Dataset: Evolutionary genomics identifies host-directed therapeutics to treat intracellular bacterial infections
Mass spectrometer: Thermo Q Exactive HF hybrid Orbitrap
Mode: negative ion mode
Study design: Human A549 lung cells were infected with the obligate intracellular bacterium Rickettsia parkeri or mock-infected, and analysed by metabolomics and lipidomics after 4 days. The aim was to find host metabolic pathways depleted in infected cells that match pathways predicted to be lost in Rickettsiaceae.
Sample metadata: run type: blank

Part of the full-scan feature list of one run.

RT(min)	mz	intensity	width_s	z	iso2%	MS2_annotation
4.39	91.004	1.1e7	3	-	-
4.44	146.939	1.0e6	3	-	-
4.46	91.004	1.0e7	5	-	-
4.50	61.988	1.6e6	6	-	-
4.52	112.986	3.6e6	7	-	-
4.52	91.004	1.1e7	3	-	-
4.55	91.004	1.1e7	4	-	-
4.59	61.988	1.6e6	7	-	-
4.61	146.939	1.2e6	9	-	-
4.62	112.986	3.2e6	7	-	-
4.69	171.066	2.1e6	14	-	-	C8H11O4-
4.69	146.939	1.2e6	6	-	-
4.70	61.988	1.7e6	4	-	-
4.70	162.839	1.1e6	1	-	-
4.72	91.004	9.3e6	1	-	-
4.73	91.004	1.1e7	2	-	-
4.73	146.939	1.3e6	3	-	-
4.74	126.905	1.0e6	23	-	-
4.75	112.986	3.3e6	8	-	-
4.75	162.839	1.4e6	3	-	-
4.77	61.988	1.5e6	2	-	-
4.77	146.939	1.2e6	5	-	-
4.79	61.988	1.5e6	3	-	-
4.82	91.004	1.1e7	6	-	-
4.83	162.839	1.4e6	5	-	-
4.83	126.905	1.0e6	3	-	-
4.85	61.988	1.3e6	1	-	-
4.87	91.004	1.0e7	3	-	-
4.88	190.928	3.0e6	139	-	-
4.88	61.988	1.4e6	5	-	-
4.88	146.939	1.4e6	4	1	-
4.88	126.905	1.0e6	2	-	-
4.90	162.839	1.6e6	4	-	-
4.91	91.004	1.1e7	4	-	-
4.91	89.025	1.2e6	2	-	-
4.95	91.004	1.0e7	4	-	-
4.95	61.988	1.4e6	4	-	-
4.97	91.004	9.9e6	1	-	-
4.98	162.839	1.6e6	6	-	-
4.99	89.025	9.6e5	2	-	-
5.01	126.905	1.0e6	3	-	-
5.02	162.839	1.7e6	1	-	-
5.03	91.004	1.0e7	2	-	-
5.03	89.024	1.1e6	3	-	-
5.04	91.004	1.1e7	5	-	-
5.07	146.939	1.2e6	1	-	-
5.07	126.905	1.1e6	1	-	-
5.07	162.839	2.0e6	3	-	-
5.08	146.939	1.2e6	27	-	-
5.10	126.905	1.1e6	5	-	-
5.13	91.004	1.1e7	6	-	-
5.13	61.988	1.3e6	3	-	-
5.19	126.905	9.0e5	2	-	-
5.20	162.839	2.5e6	8	-	-
5.21	61.988	1.3e6	4	-	-
5.24	91.004	1.1e7	4	-	-
5.24	162.839	2.9e6	5	-	-
5.27	89.024	1.4e6	16	-	-
5.29	61.988	1.1e6	2	-	-
5.29	126.905	9.2e5	2	-	-
5.29	573.391	1.5e6	5	-	-
5.31	91.004	1.1e7	3	-	-
5.33	61.988	1.2e6	2	-	-
5.33	126.905	9.2e5	5	-	-
5.36	61.988	1.1e6	2	-	-
5.39	126.905	9.4e5	3	-	-
5.39	91.004	1.1e7	4	-	-
5.39	61.988	1.3e6	3	-	-
5.41	89.025	1.1e6	2	-	-
5.42	162.839	3.2e6	8	-	-
5.43	91.004	1.1e7	3	-	-
5.44	89.024	4.6e6	3	-	-
5.45	162.839	3.3e6	4	-	-
5.46	91.004	1.1e7	2	-	-
5.46	61.988	1.2e6	1	-	-
5.47	573.391	2.2e6	2	1	5
5.51	91.004	1.1e7	4	-	-
5.51	112.986	2.9e6	24	-	-
5.51	61.988	1.2e6	3	-	-
5.55	91.004	1.1e7	3	-	-
5.55	61.988	1.2e6	1	-	-
5.55	146.939	1.1e6	4	-	-
5.56	132.868	7.3e5	94	-	-
5.56	61.988	1.3e6	1	-	-
5.56	248.080	1.0e6	4	2	-
5.56	497.168	8.2e5	4	1	10	C24H33O7S2-
5.58	162.839	4.0e6	6	-	-
5.60	91.004	1.1e7	2	-	-
5.61	61.988	1.3e6	3	-	-
5.61	91.004	9.7e6	2	-	-
5.62	162.839	4.2e6	2	-	-
5.66	61.988	1.2e6	2	-	-
5.67	91.004	1.1e7	2	-	-
5.67	162.839	4.3e6	5	-	-
5.68	89.025	9.7e5	2	-	-
5.70	61.988	1.3e6	2	-	-
5.72	61.988	1.3e6	4	-	-
5.72	146.939	1.2e6	24	-	-
5.73	91.004	1.0e7	2	-	-
5.77	162.839	5.0e6	4	-	-
5.78	91.004	1.2e7	3	-	-
5.78	187.861	3.0e6	45	-	-
5.78	189.858	1.9e6	45	-	-
5.80	91.004	9.4e6	2	-	-
5.86	61.988	1.3e6	1	-	-
5.89	61.988	1.4e6	4	-	-
5.90	91.004	1.1e7	2	-	-
5.92	162.839	5.3e6	5	-	-
5.93	91.004	1.1e7	2	-	-
5.94	112.986	2.7e6	19	-	-
5.97	61.988	1.3e6	1	-	-
5.98	162.839	5.3e6	4	-	-
5.98	91.004	1.1e7	4	-	-
5.98	61.988	1.3e6	1	-	-
6.04	91.004	1.1e7	5	-	-
6.05	61.988	1.3e6	3	-	-
6.06	162.839	6.3e6	5	-	-
6.07	146.939	8.8e5	35	-	-
6.10	91.004	1.1e7	7	-	-
6.10	61.988	1.4e6	3	-	-
6.12	119.054	1.1e6	8	1	-
6.14	162.839	6.9e6	4	-	-
6.17	160.842	7.4e6	45	-	-
6.17	162.839	6.9e6	2	1	32
6.17	89.024	8.5e5	4	-	-
6.19	162.839	6.7e6	1	-	-
6.19	61.988	1.2e6	1	-	-
6.21	162.839	6.4e6	3	-	-
6.21	61.988	1.3e6	2	-	-
6.21	119.054	1.1e6	2	-	-
6.25	61.988	1.4e6	3	-	-
6.28	61.988	1.3e6	1	-	-
6.28	119.054	9.6e5	5	1	-
6.30	91.004	8.9e6	2	-	-
6.30	61.988	1.3e6	6	-	-
6.31	91.004	1.1e7	2	-	-
6.34	91.004	9.6e6	1	-	-
6.35	91.004	1.1e7	1	-	-
6.35	89.024	8.4e5	4	-	-
6.40	91.004	1.2e7	2	-	-
6.40	61.988	1.4e6	3	-	-
6.42	91.004	1.2e7	2	-	-
6.43	91.004	1.1e7	2	-	-
6.48	91.004	1.2e7	5	-	-
6.48	187.861	3.6e6	18	-	-
6.48	189.858	2.3e6	18	-	-
6.49	162.839	1.0e7	13	-	-
6.49	61.988	1.3e6	2	-	-
6.57	112.986	3.0e6	40	-	-
6.57	170.871	7.0e5	69	-	-
6.59	91.004	1.2e7	3	-	-
6.59	132.868	8.6e5	35	-	-
6.63	94.925	9.2e5	3	-	-
6.64	158.847	1.2e6	10	-	-
6.65	166.833	6.7e5	10	-	-
6.66	160.842	2.2e7	12	-	-
6.66	162.839	1.9e7	12	1	31
6.66	92.928	2.4e6	3	-	-
6.69	92.928	2.6e6	4	-	-
6.69	94.925	1.7e6	6	-	-
6.69	255.822	1.0e7	13	-	-
6.69	96.970	1.6e6	4	-	-
6.69	116.928	1.3e6	3	-	-
6.69	258.819	7.0e5	8	-	-
6.71	91.004	1.4e7	10	-	-
6.71	256.822	7.6e5	4	-	-
6.72	197.808	5.5e7	7	-	-
6.72	195.811	4.5e7	7	-	-
6.72	199.805	2.6e7	7	1	21
6.72	205.840	4.3e6	5	-	-
6.72	207.837	4.0e6	5	-	-
6.72	193.816	2.5e6	7	-	-
6.72	174.839	2.3e6	4	-	-
6.72	198.808	1.2e6	6	1	50
6.72	196.811	8.9e5	7	-	-
6.73	172.842	2.2e6	4	-	-
6.73	209.834	1.4e6	5	-	-
6.73	153.868	3.9e6	5	-	-
6.73	155.866	2.7e6	5	-	-
6.73	176.836	6.9e5	4	-	-
6.75	257.819	1.0e7	13	-	-
6.75	259.816	3.5e6	13	-	-
6.75	163.897	8.7e5	6	-	-
6.76	115.921	6.0e6	2	-	-
6.76	89.024	1.0e6	22	-	-
6.77	117.929	6.9e5	3	1	-
6.77	219.845	6.7e5	5	-	-
6.78	315.833	1.1e6	4	1	69
6.79	115.921	8.9e6	2	-	-
6.80	216.854	7.3e5	7	-	-
6.82	100.934	1.4e7	4	1	-
6.82	213.880	1.0e6	8	-	-
6.82	91.004	1.3e7	5	1	-
6.82	144.923	1.2e7	5	-	-
6.82	115.921	1.2e7	3	-	-
6.82	116.928	9.3e6	8	-	-
6.82	134.895	4.9e6	5	-	-
6.82	99.926	1.9e6	6	1	-
6.82	145.923	1.4e6	7	1	4
6.82	116.921	1.4e6	9	-	-
6.82	194.906	1.2e6	6	-	-
6.82	117.929	1.1e6	7	-	-
6.82	173.926	9.3e5	26	-	-
6.83	231.932	1.2e6	5	-	-
6.85	100.934	1.5e7	2	-	-
6.85	101.934	1.7e6	5	1	-
6.85	136.892	1.5e6	6	-	-
6.86	91.004	1.1e7	3	-	-
6.86	112.986	2.1e6	3	-	-
6.86	99.926	1.7e6	3	1	-
6.86	98.939	8.8e5	8	-	-
6.87	132.923	7.5e5	9	-	-
6.88	128.959	2.4e6	2	-	-
6.89	91.004	1.2e7	2	-	-
6.90	128.960	2.9e6	4	1	7
6.95	100.934	1.4e7	8	-	-
6.95	91.004	1.2e7	10	-	-
6.95	134.895	6.7e6	7	-	-
6.95	136.892	2.1e6	7	-	-
6.95	99.926	1.7e6	4	-	-
6.95	101.934	1.5e6	6	-	-
6.98	153.868	1.0e6	8	-	-
6.98	197.808	1.2e6	5	1	49
7.01	195.811	9.5e5	5	1	-
7.01	255.822	3.2e6	10	-	-
7.01	259.816	1.1e6	10	-	-
7.02	257.819	3.2e6	11	-	-
7.02	99.926	1.5e6	6	-	-
7.02	169.834	6.9e5	11	-	-
7.03	315.833	8.6e5	17	-	-
7.07	100.934	1.0e7	2	-	-
7.07	115.921	7.8e6	4	-	-
7.07	61.988	7.9e5	2	-	-
7.10	213.880	1.7e6	21	-	-
7.10	99.926	1.2e6	6	-	-
7.11	61.988	1.1e6	2	-	-
7.14	91.004	1.2e7	2	-	-
7.14	194.906	1.5e6	30	-	-
7.15	240.104	1.2e6	4	1	-
7.17	89.024	1.1e6	17	-	-
7.22	115.921	2.9e6	2	1	19
7.22	61.988	1.8e6	1	-	-
7.22	96.970	7.2e5	2	-	-
7.26	91.004	1.1e7	5	-	-
7.27	100.934	2.3e6	2	-	-
7.27	115.921	2.0e6	4	-	-
7.28	162.839	8.5e5	24	1	-
7.29	61.988	1.8e6	4	-	-
7.30	160.842	9.0e5	23	-	-
7.34	132.868	7.5e5	11	-	-
7.36	61.988	2.0e6	2	-	-
7.38	91.004	9.9e6	6	-	-
7.38	61.988	2.4e6	4	-	-
7.38	89.024	9.5e5	24	-	-
7.38	115.921	1.1e6	4	-	-
7.40	91.004	7.0e6	2	-	-
7.44	190.928	1.4e6	42	-	-
7.45	61.988	2.5e6	4	-	-
7.49	231.932	4.4e6	30	1	2
7.49	115.921	8.0e5	9	-	-
7.53	132.868	1.1e6	17	-	-
7.53	134.865	8.6e5	26	-	-
7.55	91.004	8.8e6	3	-	-
7.57	61.988	2.9e6	5	-	-
7.59	96.970	1.4e6	18	-	-
7.59	165.019	1.1e6	5	1	-
7.60	91.004	8.9e6	3	-	-
7.60	61.988	2.5e6	2	-	-
7.63	172.958	8.6e5	7	-	-
7.68	188.084	1.1e6	13	1	-
7.70	91.004	9.7e6	5	-	-
7.70	180.973	1.4e6	11	-	-
7.70	248.960	3.1e6	10	-	-
7.73	316.948	3.5e6	10	1	-
7.73	384.935	2.6e6	9	-	-
7.74	452.923	2.3e6	9	1	3
7.74	520.910	1.8e6	8	1	-
7.74	588.898	1.6e6	7	1	4
7.74	656.886	9.5e5	6	-	-
7.74	724.873	6.8e5	5	1	4
7.74	112.986	1.9e7	10	-	-
7.75	91.004	1.1e7	2	-	-
7.75	89.024	1.0e6	7	-	-
7.78	91.004	9.3e6	1	-	-
7.80	91.004	1.1e7	4	-	-
7.81	133.067	9.1e5	13	1	-
7.83	89.025	7.1e5	3	-	-
7.85	146.966	6.9e5	6	-	-
7.86	61.988	1.0e6	2	-	-
7.87	115.921	7.4e5	7	1	-
7.88	91.004	1.0e7	4	-	-
7.89	91.004	9.4e6	1	-	-
7.90	61.988	1.7e6	3	-	-
7.92	190.928	8.6e5	13	-	-
7.96	91.004	9.2e6	2	-	-
7.98	91.004	9.9e6	2	-	-
7.98	61.988	1.7e6	1	-	-
8.01	237.091	5.6e6	3	1	4	C8H18N2O4S [M-H]-
8.05	91.004	8.5e6	4	-	-
8.07	148.055	3.0e6	2	1	-
8.07	61.988	4.4e6	3	-	-
8.07	116.928	3.9e6	20	-	-
8.07	277.993	1.6e6	4	1	-
8.07	191.020	1.3e6	6	-	-
8.07	100.934	9.8e5	9	-	-
8.07	115.921	7.3e5	12	-	-
8.08	91.004	1.2e7	5	-	-
8.08	96.970	5.4e6	5	-	-
8.08	173.982	8.1e5	3	-	-
8.08	140.986	6.7e5	3	-	-
8.09	236.989	1.4e6	5	1	2
8.09	91.059	2.2e6	4	1	-
8.10	61.988	3.7e6	2	-	-
8.10	148.055	2.6e6	3	-	-
8.10	130.045	9.3e5	5	-	-
8.10	164.957	9.2e5	39	-	-
8.10	253.150	8.3e5	2	1	-
8.10	177.034	7.8e5	4	1	4
8.11	154.966	5.1e6	2	1	4
8.12	231.932	1.4e7	8	1	3
8.12	187.942	1.9e6	8	-	-
8.12	229.937	7.0e5	8	1	14
8.14	100.934	7.6e5	4	-	-
8.14	96.970	3.0e6	3	-	-
8.18	91.004	1.0e7	4	-	-
8.19	202.997	9.1e5	4	1	-	C5H3F4O4-
8.20	61.988	1.5e6	1	-	-
8.20	91.004	9.6e6	2	-	-
8.22	89.024	8.4e5	2	-	-
8.22	91.004	1.1e7	3	-	-
8.25	170.991	5.5e6	4	1	-	C4H2F3O4-
8.28	94.981	7.2e5	2	-	-
8.29	138.971	4.2e6	2	1	4
8.32	61.988	1.6e6	3	-	-
8.32	89.024	9.3e5	5	-	-
8.33	177.034	1.0e6	6	1	5
8.34	91.004	9.3e6	1	-	-
8.35	91.004	1.1e7	2	-	-
8.35	61.988	1.5e6	6	-	-
8.38	91.004	1.0e7	2	-	-
8.44	387.114	1.0e6	3	1	4
8.44	91.004	1.1e7	2	-	-
8.44	61.988	1.5e6	2	-	-
8.44	89.024	8.4e5	11	-	-
8.46	91.004	9.1e6	1	-	-
8.48	61.988	1.4e6	2	-	-
8.48	100.934	7.4e5	4	-	-
8.53	172.089	1.4e7	3	1	4
8.53	270.066	1.7e6	3	1	4
8.53	171.083	1.1e6	3	-	-
8.53	240.076	8.2e5	3	1	4
8.53	292.048	7.2e5	3	1	5
8.55	323.189	7.9e5	2	1	-
8.56	150.093	5.6e7	1	-	-
8.56	131.076	8.7e5	1	-	-
8.57	100.934	8.5e5	9	-	-
8.57	115.921	7.6e5	28	-	-
8.58	150.093	1.3e8	2	1	1
8.58	149.087	1.1e7	3	1	9
8.58	301.194	8.8e6	3	1	2
8.58	96.970	3.8e6	2	-	-
8.58	323.176	2.1e6	4	1	-
8.58	131.076	1.9e6	2	1	3
8.58	300.187	1.2e6	3	-	-
8.58	132.083	1.0e6	3	1	-
8.58	132.060	8.3e5	3	-	-
8.59	91.004	1.3e7	6	-	-
8.59	89.024	9.3e5	10	-	-
8.60	248.070	3.9e6	6	1	2
8.61	270.052	1.3e6	6	1	-
8.61	218.081	6.9e5	6	-	-
8.64	191.020	1.6e6	11	-	-	Citric acid, C6H8O7 [M-H]-
8.64	61.988	1.6e6	2	-	-
8.64	104.035	7.5e5	3	1	-	C3H6NO3-
8.65	107.054	1.1e7	3	1	1
8.65	96.970	5.1e6	9	-	-
8.66	91.004	1.1e7	3	-	-
8.69	61.988	1.4e6	5	-	-
8.71	91.004	1.1e7	1	-	-
8.71	196.976	7.8e5	3	1	5
8.74	91.004	1.3e7	8	-	-
8.74	138.985	8.2e6	3	1	1
8.74	94.995	1.2e6	4	-	-
8.74	184.985	1.0e6	5	-	-
8.74	89.024	9.5e5	3	-	-
8.75	151.077	5.3e6	3	1	1
8.75	247.042	3.9e6	5	1	2
8.75	321.119	2.4e6	4	1	3
8.75	299.137	9.3e5	3	1	-
8.75	248.990	8.5e5	5	1	7
8.75	353.056	7.0e5	4	1	28
8.75	149.065	1.0e8	3	1	1
8.75	148.058	4.5e6	3	1	8
8.75	105.075	4.0e6	3	1	-
8.75	131.054	2.2e6	3	1	-
8.75	130.048	1.4e6	3	-	-
8.75	289.993	8.4e5	5	1	-
8.78	269.023	1.3e6	6	1	-
8.78	89.024	9.0e5	3	-	-
8.83	89.024	7.7e5	2	-	-
